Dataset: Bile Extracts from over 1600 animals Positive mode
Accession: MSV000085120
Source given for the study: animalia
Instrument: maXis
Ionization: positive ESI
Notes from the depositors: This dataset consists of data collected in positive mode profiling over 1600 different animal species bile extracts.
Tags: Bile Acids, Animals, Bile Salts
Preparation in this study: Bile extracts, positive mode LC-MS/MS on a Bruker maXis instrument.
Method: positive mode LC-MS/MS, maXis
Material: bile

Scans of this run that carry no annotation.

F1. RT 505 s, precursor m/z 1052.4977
small peaks (≤ 10 %): 198.0099	249.0979	305.9901	575.5117	723.4662	780.3991	781.7061	782.6124	806.5944	848.5288	977.3350 | mid-size peaks (10–30 %): 146.9809	184.0745	421.2446	597.4828	721.4024	722.4835	781.4580	782.5499 | big peaks (> 30 %): 721.4630	780.5494	781.5555

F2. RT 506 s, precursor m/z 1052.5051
small peaks (≤ 10 %): 147.9851	165.0094	184.0808	473.9128	575.4529	575.4925	598.4902	623.5149	721.3975	780.3539	806.5147	848.5258	851.7025	880.4540 | mid-size peaks (10–30 %): 146.9821	597.4921	722.4705	782.5529	806.5869 | big peaks (> 30 %): 721.4865	780.5586	781.5598

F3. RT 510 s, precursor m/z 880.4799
small peaks (≤ 10 %): 184.0637	250.0538	270.9726	289.9853	294.9446	597.4598	598.4634	721.4718	753.6076 | mid-size peaks (10–30 %): 104.0995	146.9815	184.0793	200.9441	303.9896	306.9808	307.9885	421.2333	576.5046	722.4739	780.5514	781.5521 | big peaks (> 30 %): 305.9779

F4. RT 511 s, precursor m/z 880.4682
small peaks (≤ 10 %): 95.0786	307.9776	575.5001	597.4636	626.5858	721.3936	722.4548	750.5718	779.5627	782.5412	809.6341 | mid-size peaks (10–30 %): 104.1086	200.9505	303.9789	421.2224	721.4776	780.5406	781.5562	880.4724 | big peaks (> 30 %): 146.9788	305.9786	306.9840

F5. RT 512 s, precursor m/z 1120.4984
small peaks (≤ 10 %): 421.2110	597.4317	622.4943	723.4852	780.3567	780.4031	781.4283	782.5142	783.5757	784.5541	806.5474	849.4564	849.5383	917.5646 | mid-size peaks (10–30 %): 146.9807	184.0741	597.4787	721.4803	782.5544	848.5367 | big peaks (> 30 %): 780.5501	781.5634

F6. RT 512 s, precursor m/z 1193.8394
small peaks (≤ 10 %): 184.0520	285.1622	421.2438	722.4725	758.5472	759.5625	783.5275	804.5726	807.5801	830.5766	835.6619	836.6413	838.4854	849.5526	851.5614 | mid-size peaks (10–30 %): 184.0750	721.4959	782.5620	806.5446	848.5499 | big peaks (> 30 %): 780.5462	781.5521

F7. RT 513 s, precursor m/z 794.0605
small peaks (≤ 10 %): 185.0727	226.9525	421.2402	575.5064	576.4758	598.4951	606.5453	623.5071	624.5158	721.3964	722.4807	748.4995	780.4548	782.5743	791.5875 | mid-size peaks (10–30 %): 146.9812	597.4853	721.4802	747.4967	780.5555	781.5545 | big peaks (> 30 %): 184.0733

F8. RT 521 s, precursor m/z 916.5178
small peaks (≤ 10 %): 200.9476	260.1711	415.1503	415.1725	563.2220	576.5044	581.2350	620.2814	780.4075	806.5607 | mid-size peaks (10–30 %): 259.1719	471.2317	527.2826	575.5017	598.4824	722.4825	782.5821 | big peaks (> 30 %): 146.9815	597.4852	721.4786	780.5491	781.5459

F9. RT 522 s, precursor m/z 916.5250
small peaks (≤ 10 %): 226.9511	471.2354	472.2446	527.2616	527.3043	576.5043	598.4416	723.4886	780.4014	782.5646 | mid-size peaks (10–30 %): 259.1700	415.1711	575.4969	598.4930	722.4505	722.4977	781.4731 | big peaks (> 30 %): 146.9812	597.4820	721.4800	780.5525	781.5569

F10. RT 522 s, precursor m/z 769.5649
small peaks (≤ 10 %): 146.9523	158.9552	185.0810	186.0833	200.9495	226.9535	362.9252	575.5012	585.4990	597.4796	598.4868	709.5018	721.3840	721.4646	722.4871	723.5028	754.5264	758.5004	759.5441 | mid-size peaks (10–30 %): 146.9802	758.5607 | big peaks (> 30 %): 184.0725

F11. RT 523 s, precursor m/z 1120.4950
small peaks (≤ 10 %): 158.9585	164.9862	226.9611	437.1738	437.2037	598.4455	722.4269	723.5108	747.4510	780.3859	780.4341	848.5162	849.5248	850.5468 | mid-size peaks (10–30 %): 597.4938	721.4825	781.4860	782.5707	806.5767 | big peaks (> 30 %): 780.5447	781.5356	781.5695

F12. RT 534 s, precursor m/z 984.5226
small peaks (≤ 10 %): 135.0013	158.9681	270.9793	421.2280	466.2214	498.8182	597.3912	721.3563	721.4035 | mid-size peaks (10–30 %): 146.9801	200.9502	216.9178	226.9512	597.4333	598.4888	722.4800	782.5502	782.5886 | big peaks (> 30 %): 597.4845	721.4731	780.5414	781.5493

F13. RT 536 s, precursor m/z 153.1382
small peaks (≤ 10 %): 99.0865	111.0923	125.1072 | mid-size peaks (10–30 %): 96.0792 | big peaks (> 30 %): 153.1398

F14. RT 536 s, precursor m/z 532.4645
small peaks (≤ 10 %): 104.9988	134.9995	184.8715	190.9190	192.9212	200.9519	226.9479	252.0612	258.1086	270.9771	515.3885	530.4603 | big peaks (> 30 %): 532.4669

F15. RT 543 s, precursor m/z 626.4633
small peaks (≤ 10 %): 218.9186	226.9054	252.8777	270.2389	421.2216	477.0090	541.9612	559.3790	559.4070	623.9368	624.0376 | mid-size peaks (10–30 %): 158.9664	216.9218	560.4843	622.9908	623.0389 | big peaks (> 30 %): 226.9504	558.4845	559.4893

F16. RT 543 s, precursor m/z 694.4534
small peaks (≤ 10 %): 97.1026	200.9556	216.8907	226.9138	242.9408	305.0960	310.9337	349.2512	352.8906	353.9360	422.1974	510.7716	558.3594	560.4945 | mid-size peaks (10–30 %): 158.9641	216.9189	218.9231	421.2301	558.4160 | big peaks (> 30 %): 226.9521	558.4886	559.4933

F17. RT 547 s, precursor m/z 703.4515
small peaks (≤ 10 %): 227.9561	263.1338	284.9990	362.8494	362.9213	365.1373	377.2177	404.9053	579.4134	633.5465	701.3751	701.4495 | mid-size peaks (10–30 %): 134.9976	200.9508	216.9254	294.9404	576.4858 | big peaks (> 30 %): 158.9629	184.0743	226.9517	703.4611

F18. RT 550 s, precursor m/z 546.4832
small peaks (≤ 10 %): 104.1061	135.0040	158.9656	179.0020	179.0450	179.0826	216.9264	218.9193	226.9546	250.2484	262.2180	262.2514	264.2644	270.2417	294.8728	342.8842	375.1993	421.2348	506.3187	544.2692 | big peaks (> 30 %): 546.4799

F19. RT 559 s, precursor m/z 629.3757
small peaks (≤ 10 %): 106.9721	135.0033	175.0359	200.9490	247.0702	286.0068	286.0414	289.9212	290.8513	317.1592	419.2716	463.1958	542.4958	560.5217	569.3646	627.5117 | mid-size peaks (10–30 %): 158.9644	218.9172	226.9462 | big peaks (> 30 %): 629.3672

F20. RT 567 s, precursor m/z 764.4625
small peaks (≤ 10 %): 146.9828	158.9170	159.9661	184.0491	185.0726	204.9916	222.8720	225.1080	229.1263	321.1408	365.0875	376.2373	422.2347	561.4628	586.5194	761.5751 | mid-size peaks (10–30 %): 184.0748	421.2321	561.5039 | big peaks (> 30 %): 158.9642	226.9518	560.4985

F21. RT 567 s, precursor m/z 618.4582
small peaks (≤ 10 %): 245.9289	289.9478	333.9462	351.9666	353.9587	415.9603	457.9781	558.0388	560.3980	562.5132	616.5269 | mid-size peaks (10–30 %): 125.9925	208.8915	216.9166	251.0777	393.9637	413.9727	475.9943	477.9905 | big peaks (> 30 %): 539.9896	560.4888	561.5014

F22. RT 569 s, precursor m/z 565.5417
small peaks (≤ 10 %): 236.2364	250.2528	251.2554	253.2716	262.1613	266.2786	281.2626	283.2836	284.2913	562.5121 | mid-size peaks (10–30 %): 158.9636	226.9518	252.2655	263.2556	265.2702	280.2641	282.2745 | big peaks (> 30 %): 262.2500	264.2675

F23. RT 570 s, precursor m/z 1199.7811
small peaks (≤ 10 %): 226.9481	882.8026	1196.7444	1197.4320	1197.5339	1197.5895	1197.7063 | mid-size peaks (10–30 %): 1197.7693 | big peaks (> 30 %): 1199.7723

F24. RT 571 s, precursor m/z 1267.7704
small peaks (≤ 10 %): 1197.7662	1198.7764	1199.5219	1200.5634	1202.7963 | mid-size peaks (10–30 %): 1200.6321 | big peaks (> 30 %): 1199.7755	1200.7805	1201.7908

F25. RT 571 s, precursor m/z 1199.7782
small peaks (≤ 10 %): 219.1501	563.2218	658.8030	1196.1108	1197.7476 | big peaks (> 30 %): 1199.7800

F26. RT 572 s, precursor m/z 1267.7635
small peaks (≤ 10 %): 226.9549	1197.7562	1199.4539	1201.6111	1202.7133	1202.8097	1267.7572 | mid-size peaks (10–30 %): 1200.6458 | big peaks (> 30 %): 1199.7781	1200.7852	1201.7878

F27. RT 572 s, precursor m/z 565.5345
small peaks (≤ 10 %): 159.9699	176.0602	198.1696	226.9126	250.2546	252.2682	256.2570	262.1882	280.2523	284.3062	295.1085	562.4796 | mid-size peaks (10–30 %): 158.9616	226.9516	263.2523	265.2655	282.2744 | big peaks (> 30 %): 262.2493	264.2668

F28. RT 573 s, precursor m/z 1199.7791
small peaks (≤ 10 %): 216.9191	226.9550	355.0639	362.9193	448.1230	488.8676	586.5253	721.4686	780.5755	798.6631	1197.3231	1197.6484	1197.7543	1197.8030 | big peaks (> 30 %): 1199.7778

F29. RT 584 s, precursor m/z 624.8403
small peaks (≤ 10 %): 135.0025	176.0688	177.0648	200.9483	218.9158	221.0564	294.9042	413.9934	455.9887	477.9760	541.0156	558.0184	560.4880 | mid-size peaks (10–30 %): 158.9642	421.2255	540.0115	621.9402	623.0096	623.0387 | big peaks (> 30 %): 216.9208	226.9519	622.0266

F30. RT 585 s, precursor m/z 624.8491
small peaks (≤ 10 %): 158.9346	216.8801	289.9480	331.9601	351.9564	393.9660	413.9810	421.2332	455.9441	455.9940	477.9964	558.0091	560.5011	621.9271	622.9492 | mid-size peaks (10–30 %): 158.9594	218.9246	540.0133	623.0294 | big peaks (> 30 %): 216.9247	226.9485	622.0318

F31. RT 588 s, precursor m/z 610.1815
small peaks (≤ 10 %): 344.9707	419.9942 | mid-size peaks (10–30 %): 135.0012	167.0507	221.0853	226.9513	240.0945	270.9798	281.0481	283.2585	286.0072	300.0531	303.0203	356.0720	357.0634	373.0736	418.9871 | big peaks (> 30 %): 200.9509	239.0962	285.0042	299.0610	355.0679

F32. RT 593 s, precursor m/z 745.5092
small peaks (≤ 10 %): 184.0781	226.9294	271.9868	336.9276	338.9812	472.8696	474.9467	687.3703 | mid-size peaks (10–30 %): 135.0067	200.9555	226.9559	270.9725	685.3024	685.3563	687.4412 | big peaks (> 30 %): 685.4359	686.4445

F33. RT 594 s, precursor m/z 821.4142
small peaks (≤ 10 %): 157.0825	158.0984	216.9238	226.9319	226.9555	421.2383	685.1669	685.2445	688.4288 | mid-size peaks (10–30 %): 687.4466 | big peaks (> 30 %): 685.4367	686.4401

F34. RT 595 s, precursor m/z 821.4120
small peaks (≤ 10 %): 156.0772	157.0845	158.9649	216.9200	226.9280	226.9547	321.1608	412.8522	422.2364	588.5385	589.5372	686.2509	687.4383	688.4346	726.3968	726.4724 | mid-size peaks (10–30 %): 421.2270	685.3340 | big peaks (> 30 %): 685.4355	686.4383

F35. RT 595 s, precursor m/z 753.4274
small peaks (≤ 10 %): 158.9685	184.0780	216.9180	218.9190	226.9497	227.9606	284.9113	346.9600	352.8875	421.2386	551.3470	588.5350	589.5337	614.5699	685.2467	685.2958	686.3268	686.6144	726.3655 | mid-size peaks (10–30 %): 687.4411 | big peaks (> 30 %): 685.4377	686.4371

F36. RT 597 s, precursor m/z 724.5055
small peaks (≤ 10 %): 590.5381	687.4416 | mid-size peaks (10–30 %): 589.5371 | big peaks (> 30 %): 588.5295	685.4321	686.4370

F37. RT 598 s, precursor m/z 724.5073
small peaks (≤ 10 %): 590.5317	687.4413 | mid-size peaks (10–30 %): 589.5297 | big peaks (> 30 %): 588.5326	685.4332	686.4410

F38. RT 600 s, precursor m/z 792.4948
small peaks (≤ 10 %): 134.9933	184.0770	192.9223	200.9449	218.9192	231.1087	270.9807	293.0613	313.9258	314.9746	336.9310	430.9038	589.1514	590.5223 | mid-size peaks (10–30 %): 216.9216	588.5042	589.5344 | big peaks (> 30 %): 158.9659	226.9469

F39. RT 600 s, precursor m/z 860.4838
small peaks (≤ 10 %): 135.0045	159.9617	196.1390	199.0898	199.1111	199.1331	208.8910	216.9210	228.9492	262.9427	270.9788	294.9383	352.8961	362.9176	421.2283	589.5417	610.5144	857.6642 | mid-size peaks (10–30 %): 198.1238	588.5338 | big peaks (> 30 %): 158.9626	226.9505

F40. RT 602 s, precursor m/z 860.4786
small peaks (≤ 10 %): 134.9849	146.9768	199.1295	200.9499	216.9210	218.9274	227.9597	270.9475	294.1605	294.9359	315.0009	362.8872	362.9218	404.9107	420.8840	590.5473 | mid-size peaks (10–30 %): 135.0028	198.1242	270.9788	588.5432 | big peaks (> 30 %): 158.9618	226.9480

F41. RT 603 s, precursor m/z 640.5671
small peaks (≤ 10 %): 135.0028	136.0057	158.9302	158.9657	163.0327	175.0414	216.9179	255.9656	262.2534	269.9886	294.9398	301.2095	311.2365	365.1314 | mid-size peaks (10–30 %): 226.9499	283.1882	284.2665	312.2958	638.5826	640.5625 | big peaks (> 30 %): 283.2620	311.2973

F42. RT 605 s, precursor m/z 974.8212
small peaks (≤ 10 %): 135.0018	158.8867	158.9630	216.9247	218.9144	226.9119	264.2626	270.9554	298.0002	336.9418	352.8877	422.2304	430.8559	498.9139	566.8888	614.6057	721.4914	780.5711 | mid-size peaks (10–30 %): 294.9389	362.9261	430.9123 | big peaks (> 30 %): 226.9526

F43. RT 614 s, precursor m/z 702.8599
small peaks (≤ 10 %): 134.0234	134.9974	148.1332	158.9319	164.9160	184.0736	200.9590	216.9178	226.8950	227.9490	294.8735	294.9479	302.9473	454.6840	531.0317 | mid-size peaks (10–30 %): 362.9254 | big peaks (> 30 %): 158.9621	226.9490

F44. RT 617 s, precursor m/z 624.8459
small peaks (≤ 10 %): 135.0052	148.0316	218.9145	226.9118	270.9678	289.9360	291.9378	294.9099	331.9560	352.8863	393.9827	455.9865	477.9861	539.9388	621.8757 | mid-size peaks (10–30 %): 158.9646	216.9204	421.2259	540.0092	623.0192 | big peaks (> 30 %): 226.9501	622.0276

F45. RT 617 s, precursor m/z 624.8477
small peaks (≤ 10 %): 158.9408	200.9561	321.1409	331.9426	393.9712	413.9773	415.9747	421.1720	455.9650	455.9992	475.9960	477.9881	558.0000	559.0228 | mid-size peaks (10–30 %): 218.9156	421.2134	539.9993	623.0247 | big peaks (> 30 %): 158.9628	216.9242	226.9516	622.0320

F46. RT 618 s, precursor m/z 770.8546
small peaks (≤ 10 %): 135.0024	146.9734	162.0501	202.9977	216.9216	227.9572	233.8502	241.0518	244.2249	270.9733	294.8912	294.9332	298.0256	312.0434	364.9160	430.9084	442.8492	554.4364 | mid-size peaks (10–30 %): 158.9624	362.9170 | big peaks (> 30 %): 226.9513

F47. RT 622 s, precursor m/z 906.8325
small peaks (≤ 10 %): 135.0082	175.0428	200.9454	216.9135	218.9282	226.8911	227.9564	270.9713	315.0124	337.1112	362.8678	363.9230	364.9364	420.8809	430.8610	498.8936	566.8819 | mid-size peaks (10–30 %): 158.9629	294.9305	362.9282	430.9100 | big peaks (> 30 %): 226.9495

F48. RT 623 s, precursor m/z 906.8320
small peaks (≤ 10 %): 146.9825	218.9263	226.8740	227.9542	243.9338	270.9756	312.0312	349.1809	352.8960	363.9148	431.9172	498.9052	597.4690	634.8879	780.5421 | mid-size peaks (10–30 %): 158.9616	200.9475	216.9197	294.9306	430.9011 | big peaks (> 30 %): 226.9505	362.9261

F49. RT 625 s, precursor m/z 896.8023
small peaks (≤ 10 %): 200.9589	216.9000	218.9181	227.9546	284.9088	488.8595	566.8936	597.4801 | mid-size peaks (10–30 %): 135.0033	158.9676	270.9798	294.9370	298.0249	352.8881	354.8823	362.9290	420.8852	422.8757	430.8823	430.9184 | big peaks (> 30 %): 216.9232	226.9500

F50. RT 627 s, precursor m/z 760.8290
small peaks (≤ 10 %): 158.9621	175.0353	185.0746	200.9452	217.9250	218.8837	270.9698	284.9037	286.9120	294.9351	352.8996	354.9067	362.9281	391.2040	420.8580	421.2389	437.1867	758.5714 | mid-size peaks (10–30 %): 216.9212	218.9195 | big peaks (> 30 %): 184.0735	226.9538

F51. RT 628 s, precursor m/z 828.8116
small peaks (≤ 10 %): 132.9810	135.0077	158.9321	200.9382	218.9195	243.9357	270.9843	284.9044	294.9391	336.9227	352.8386	354.8818	420.8141	430.8968	488.8699 | mid-size peaks (10–30 %): 158.9639	352.8989	362.9271	420.8845	421.2355 | big peaks (> 30 %): 216.9216	226.9519

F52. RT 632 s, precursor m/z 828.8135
small peaks (≤ 10 %): 216.8888	284.9093	294.9381	336.9279	339.0000	354.8912	362.9137	389.1962	422.8820	430.9001	488.8597	759.5928 | mid-size peaks (10–30 %): 158.9604	200.9458	218.9181	270.9737	420.8646	420.8932	421.2269 | big peaks (> 30 %): 216.9222	226.9495	352.8911

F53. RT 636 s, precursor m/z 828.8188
small peaks (≤ 10 %): 106.9671	147.1192	162.0345	200.9616	260.9492	270.9828	284.9107	294.9299	410.8754	421.2129	421.8954	430.9102	448.9276	488.8654	618.9864 | mid-size peaks (10–30 %): 158.9652	218.9200	352.8970	362.9275	420.8701 | big peaks (> 30 %): 216.9237	226.9521

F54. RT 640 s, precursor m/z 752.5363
small peaks (≤ 10 %): 158.9612	162.0544	200.9597	205.0780	218.9180	260.9458	270.9700	276.9409	321.1312	421.2155	422.2287	616.4695	617.4584	618.5708	711.3152 | mid-size peaks (10–30 %): 226.9530	710.3769	711.3922	712.3818 | big peaks (> 30 %): 616.5654	617.5729	709.3756

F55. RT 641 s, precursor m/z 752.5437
small peaks (≤ 10 %): 134.9877	216.9192	270.9835	421.2208	616.3570	618.5471	693.3477	709.1923	711.2599	750.4145 | mid-size peaks (10–30 %): 158.9678	226.9517	709.2843	710.3051	712.3552	712.3920	713.3972 | big peaks (> 30 %): 616.5636	617.5677	709.3807	710.3865	711.3805

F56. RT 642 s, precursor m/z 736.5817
small peaks (≤ 10 %): 135.0035	200.9533	216.9192	217.0758	227.9382	260.9435	261.2062	270.9805	294.9429	321.1231	329.2281	371.1749	421.2284	668.3069	668.4301	668.7410 | mid-size peaks (10–30 %): 158.9636	226.9522	670.5793	670.6012 | big peaks (> 30 %): 668.5963	669.5879

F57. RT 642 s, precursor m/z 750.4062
small peaks (≤ 10 %): 135.0033	158.9679	184.0727	216.9267	270.9737	321.1479	421.2306	616.4526	618.5627	693.3405	710.2197	711.2096	750.4128 | mid-size peaks (10–30 %): 226.9544	617.5296	617.5735	709.2764	712.3793 | big peaks (> 30 %): 616.5629	709.3806	710.3848	711.3810

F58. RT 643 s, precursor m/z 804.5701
small peaks (≤ 10 %): 135.0006	146.9744	158.9598	184.0744	189.0050	200.9599	216.9246	227.9561	260.9512	268.9470	270.9758	294.9095	362.9066	380.9570	430.9131	532.8482	601.4975	670.5624 | mid-size peaks (10–30 %): 670.6001 | big peaks (> 30 %): 226.9513	668.5931	669.5952

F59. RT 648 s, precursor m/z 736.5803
small peaks (≤ 10 %): 174.9542	216.9241	218.9156	260.9467	285.1377	336.9317	338.9800	362.9304	421.2359	430.9074	464.9096	668.4534	670.5007	691.4368 | mid-size peaks (10–30 %): 135.0008	158.9624	200.9542	270.9723	670.5990 | big peaks (> 30 %): 226.9490	668.5899	669.5944

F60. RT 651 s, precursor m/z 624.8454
small peaks (≤ 10 %): 134.9788	135.0008	148.9351	175.0280	216.8873	227.9613	262.2358	263.2496	269.9943	270.9788	352.8952	455.9937	539.9939	621.8547	621.8937 | mid-size peaks (10–30 %): 158.9614	218.9161	421.2328	623.0286 | big peaks (> 30 %): 216.9218	226.9506	622.0250

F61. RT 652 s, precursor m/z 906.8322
small peaks (≤ 10 %): 135.0047	200.0144	216.9279	226.8545	227.9543	228.9562	292.9636	363.9341	430.8292	431.9291	498.9067	634.8738	721.4985 | mid-size peaks (10–30 %): 158.9640	294.9381	362.9261	430.9103 | big peaks (> 30 %): 226.9509

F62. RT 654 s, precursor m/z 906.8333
small peaks (≤ 10 %): 134.9997	158.9659	200.9509	216.9235	227.9508	270.9762	345.9676	431.9124	566.8788	566.9305	618.7770	634.8854 | mid-size peaks (10–30 %): 294.9400	430.9077	498.9011 | big peaks (> 30 %): 226.9501	362.9252

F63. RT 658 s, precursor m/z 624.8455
small peaks (≤ 10 %): 134.9973	200.9523	218.9092	286.9000	294.9418	343.1455	352.8982	418.9659	421.1586	421.1885	422.2340	475.9977	477.9858	540.0027	558.0195	622.9585 | mid-size peaks (10–30 %): 158.9659	216.9233	421.2321	623.0385 | big peaks (> 30 %): 226.9500	622.0291
